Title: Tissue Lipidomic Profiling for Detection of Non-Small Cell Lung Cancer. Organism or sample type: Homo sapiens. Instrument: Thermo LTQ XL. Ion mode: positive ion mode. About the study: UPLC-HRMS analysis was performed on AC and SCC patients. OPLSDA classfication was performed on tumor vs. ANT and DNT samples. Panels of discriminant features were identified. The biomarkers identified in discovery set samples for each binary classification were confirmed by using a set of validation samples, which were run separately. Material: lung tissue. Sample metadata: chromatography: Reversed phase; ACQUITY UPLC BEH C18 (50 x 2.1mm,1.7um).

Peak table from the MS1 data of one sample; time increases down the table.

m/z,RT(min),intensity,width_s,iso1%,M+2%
385.3487,3.38,3.9e6,18,-,-
256.2622,3.42,2.8e6,18,-,-
647.5093,3.44,4.6e6,6,-,-
335.2566,3.46,2.8e6,15,-,-
280.2621,3.46,2.8e6,32,-,-
436.4128,3.48,4.0e6,8,-,-
786.5228,3.48,3.4e6,15,-,-
395.4419,3.48,3.1e6,9,-,-
102.0912,3.52,4.7e6,49,-,-
860.5376,3.52,4.6e6,11,-,-
677.4903,3.54,3.9e6,20,-,-
403.1835,3.56,3.5e6,29,-,-
548.4051,3.60,3.3e6,13,-,-
801.5013,3.60,3.1e6,6,-,-
368.4233,3.60,2.3e6,18,-,-
103.1116,3.62,4.4e6,42,-,-
798.5590,3.63,3.1e6,20,-,-
429.4030,3.67,2.1e6,13,-,-
618.4823,3.69,4.5e6,11,-,-
130.1584,3.69,3.1e6,23,-,-
792.5703,3.69,3.1e6,11,-,-
762.5221,3.73,4.8e6,23,-,-
838.5478,3.73,3.4e6,25,-,-
852.5476,3.73,3.1e6,11,-,-
774.5578,3.77,4.5e6,25,-,-
698.4933,3.77,3.6e6,7,-,-
385.3479,3.79,3.6e6,46,-,-
886.5516,3.79,3.1e6,10,-,-
824.5734,3.79,2.3e6,9,-,-
745.4954,3.81,3.8e6,12,-,-
753.5216,3.85,3.6e6,9,-,-
802.5880,3.89,4.3e6,11,-,-
786.5219,3.89,2.8e6,8,-,-
726.5014,3.91,4.9e6,30,-,-
793.4922,3.91,4.5e6,22,-,-
408.4536,3.91,2.4e6,7,-,-
204.1219,3.93,3.6e6,21,-,-
773.5164,3.93,3.1e6,14,-,-
776.5739,3.95,4.0e6,7,-,-
801.5779,3.97,3.2e6,9,-,-
